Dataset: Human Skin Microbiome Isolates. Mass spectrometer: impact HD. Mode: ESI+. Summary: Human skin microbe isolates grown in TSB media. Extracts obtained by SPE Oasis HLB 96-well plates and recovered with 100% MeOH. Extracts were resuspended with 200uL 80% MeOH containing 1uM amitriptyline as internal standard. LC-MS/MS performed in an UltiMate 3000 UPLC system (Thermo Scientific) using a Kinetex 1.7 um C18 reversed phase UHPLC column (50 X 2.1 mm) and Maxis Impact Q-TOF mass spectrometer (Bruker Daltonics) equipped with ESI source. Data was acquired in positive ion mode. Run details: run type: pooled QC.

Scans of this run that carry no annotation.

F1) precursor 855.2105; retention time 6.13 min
551.3309 5
551.5011 9
607.3914 5
685.4409 6
851.6064 9
852.6000 4
853.4874 4
855.2094 100

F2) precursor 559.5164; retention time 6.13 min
225.0403 7
227.0227 9
286.9951 7
357.0541 8
559.5149 100

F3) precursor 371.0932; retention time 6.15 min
73.0142 25
91.0267 6
149.0220 10
151.0020 5
167.0329 9
169.0131 6
225.0269 5
250.9530 7
265.0061 6
266.9850 60
267.9858 10
268.9660 33
269.9644 7
270.9627 4
281.0386 15
282.0399 6
283.0193 15
284.0178 5
284.9969 100
285.9968 22
286.9950 13
299.0497 42
300.0501 8
301.0499 8
303.0103 9
355.0600 6

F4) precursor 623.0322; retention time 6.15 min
269.9223 4
289.9304 6
290.9147 6
329.9480 4
331.9428 12
333.9379 4
351.9501 9
373.9555 5
393.9642 24
395.9615 4
413.9704 13
415.9644 13
455.9832 20
457.9780 6
475.9891 21
477.9848 35
540.0038 100
541.0076 9
558.0141 32
559.1290 17
560.1289 6
623.0319 91

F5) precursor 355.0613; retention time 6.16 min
73.0143 19
74.0157 6
91.0271 5
250.9525 11
266.9856 45
267.9861 15
268.9666 30
269.9643 9
270.9626 6
284.9980 100
286.0012 28
286.9911 12
303.0132 5
355.0637 10

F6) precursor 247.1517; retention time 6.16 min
83.0290 5
107.0323 7
120.0537 10
124.0608 100
125.0617 6
148.0626 31
154.0506 13
165.0891 7

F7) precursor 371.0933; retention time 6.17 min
73.0141 24
91.0276 6
149.0213 12
151.0007 5
167.0345 10
169.0134 4
225.0264 6
250.9529 6
265.0071 5
266.9854 50
267.9862 11
268.9653 36
269.9654 6
270.9628 4
281.0383 16
283.0186 16
284.9969 100
285.9970 20
286.9948 15
299.0499 42
300.0499 9
301.0478 6
303.0084 8
355.0611 6

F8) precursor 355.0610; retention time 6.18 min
73.0140 31
91.0275 10
250.9553 4
266.9852 50
267.9859 10
268.9644 37
269.9662 7
270.9674 5
284.9966 100
285.9983 20
286.9947 15
303.0074 11

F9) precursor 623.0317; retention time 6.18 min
269.9230 5
287.9363 5
289.9297 7
290.9153 6
309.9398 4
331.9433 13
333.9396 4
351.9512 8
353.9475 5
373.9563 5
393.9633 23
413.9720 13
415.9672 13
455.9816 19
457.9785 8
475.9898 19
477.9851 35
478.9851 4
540.0034 93
541.0063 11
541.1171 8
558.0172 30
559.0173 5
559.1292 100
560.1313 26
561.1287 6
623.0315 93

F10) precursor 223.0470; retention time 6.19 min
132.9876 4
151.0014 7
169.0128 8
189.0025 6
190.9815 58
191.9830 7
192.9781 5
196.9563 5
207.0143 58
208.0148 5
208.9943 100
209.9951 13
210.9874 6

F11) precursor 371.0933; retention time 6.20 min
73.0143 27
91.0272 8
149.0217 13
151.0013 4
167.0342 10
169.0138 5
225.0261 6
250.9536 7
265.0049 6
266.9855 55
267.9856 11
268.9660 35
269.9655 8
270.9634 4
281.0381 19
283.0192 16
284.9969 100
285.9973 20
286.9946 15
299.0499 42
300.0505 8
301.0474 6
303.0088 8
355.0607 7

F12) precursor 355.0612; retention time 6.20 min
73.0141 22
91.0279 5
250.9534 8
266.9857 45
267.9846 10
268.9659 48
269.9633 8
270.9619 5
284.9967 100
285.9977 16
286.9948 14
303.0098 9
355.0627 9

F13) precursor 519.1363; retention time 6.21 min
73.0147 7
147.0420 17
149.0218 42
150.0215 5
167.0342 34
168.0352 5
221.0673 6
225.0264 14
239.0792 10
281.0381 40
282.0387 10
283.0223 11
299.0497 100
300.0500 32
301.0479 17
326.9547 11
327.9563 4
341.0091 4
344.9676 27
345.9668 9
346.9654 7
359.0202 9
415.0279 9

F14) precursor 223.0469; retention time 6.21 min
73.0154 5
151.0006 8
169.0131 6
190.9813 63
191.9814 8
192.9770 6
196.9564 6
207.0145 62
208.0148 8
208.9938 100
209.9946 10
210.9906 6

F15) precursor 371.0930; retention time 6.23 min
73.0142 27
91.0274 8
149.0217 12
151.0013 4
167.0348 11
169.0136 6
225.0261 6
250.9539 5
265.0065 6
266.9850 52
267.9859 11
268.9659 35
269.9659 8
270.9634 6
281.0379 16
283.0181 19
284.0183 4
284.9970 100
285.9976 22
286.9946 14
299.0496 42
300.0520 8
301.0485 6
303.0081 8
355.0608 4

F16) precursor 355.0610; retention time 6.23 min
73.0135 32
91.0262 8
250.9539 4
266.9847 56
267.9836 5
268.9658 36
269.9662 11
270.9590 6
284.9969 100
285.9965 19
286.9951 14
303.0089 12

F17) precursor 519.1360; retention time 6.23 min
73.0146 9
147.0422 17
149.0222 34
150.0219 6
167.0340 33
168.0345 6
207.0127 5
221.0673 5
223.0448 5
225.0271 18
239.0785 12
281.0382 39
282.0371 8
283.0186 13
284.0159 5
299.0499 100
300.0510 30
301.0496 13
326.9549 12
327.9561 5
344.9685 24
345.9682 7
346.9661 6
359.0188 11
415.0312 5
516.3923 6

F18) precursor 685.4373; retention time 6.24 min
559.1306 2
560.1276 1
561.1296 1
685.4370 100

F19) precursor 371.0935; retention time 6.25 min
73.0145 42
91.0277 15
149.0220 9
167.0359 10
169.0142 9
225.0282 4
250.9515 8
265.0043 9
266.9851 46
267.9868 11
268.9649 38
269.9645 11
270.9634 8
281.0383 17
282.0377 5
283.0187 17
284.9966 100
285.9970 24
286.9940 14
299.0503 47
300.0505 10
301.0489 9
303.0074 13
368.4167 6

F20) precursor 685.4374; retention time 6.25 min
311.2840 1
685.4370 100

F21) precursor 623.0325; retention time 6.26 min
125.9658 4
289.9314 8
290.9157 5
329.9503 6
331.9444 12
351.9496 8
353.9467 5
373.9551 4
393.9644 25
413.9708 14
415.9653 14
455.9820 23
457.9794 7
475.9898 22
477.9849 38
478.9899 5
540.0040 97
541.0050 10
558.0151 30
559.0198 4
559.1296 5
623.0315 100

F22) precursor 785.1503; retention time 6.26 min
105.0425 2
124.0612 2
172.9619 1
194.9822 2
360.0240 1
607.3835 1
781.4848 1
782.2010 1
785.1495 100

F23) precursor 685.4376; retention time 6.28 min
311.2837 1
685.4365 100

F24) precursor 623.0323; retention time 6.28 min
269.9233 4
287.9345 4
289.9311 6
290.9145 5
311.9362 4
331.9438 12
333.9384 4
351.9508 9
353.9463 4
393.9633 23
413.9700 13
415.9655 13
455.9837 18
457.9802 5
475.9906 18
477.9850 37
478.9812 4
540.0031 94
541.0064 11
558.0159 31
623.0306 100

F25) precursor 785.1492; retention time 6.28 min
122.0713 2
194.9835 3
551.3240 2
607.3912 2
767.1462 1
783.1802 2
785.1492 100

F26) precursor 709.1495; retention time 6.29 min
123.0157 1
128.9286 1
214.9541 1
337.0585 1
439.2097 1
495.2606 7
496.2687 3
551.3238 8
552.3276 2
559.1288 2
560.1274 2
561.1332 1
607.3880 8
608.3984 3
609.3956 1
663.4556 6
664.4429 1
707.1755 3
707.4623 1
709.1491 100

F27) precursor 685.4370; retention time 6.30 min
311.2812 1
685.4373 100

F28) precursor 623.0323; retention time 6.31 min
289.9313 8
290.9168 4
331.9433 12
351.9517 9
353.9472 5
373.9559 4
393.9636 23
413.9712 15
415.9667 13
455.9818 19
457.9776 7
475.9887 23
477.9837 37
540.0039 100
541.0057 11
558.0154 33
623.0312 99

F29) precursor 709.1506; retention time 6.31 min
223.0447 1
311.2796 1
381.2911 1
439.1943 1
495.2597 5
496.2689 2
497.2671 1
551.3267 3
552.3290 1
553.3378 1
560.1378 1
561.1230 1
607.3929 4
608.3894 1
663.4514 2
664.4545 2
707.1861 2
707.4276 1
709.1500 100

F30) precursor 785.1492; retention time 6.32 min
105.0403 3
122.0719 4
184.0530 3
194.9843 6
198.9563 2
495.2590 4
783.1822 4
785.1473 100
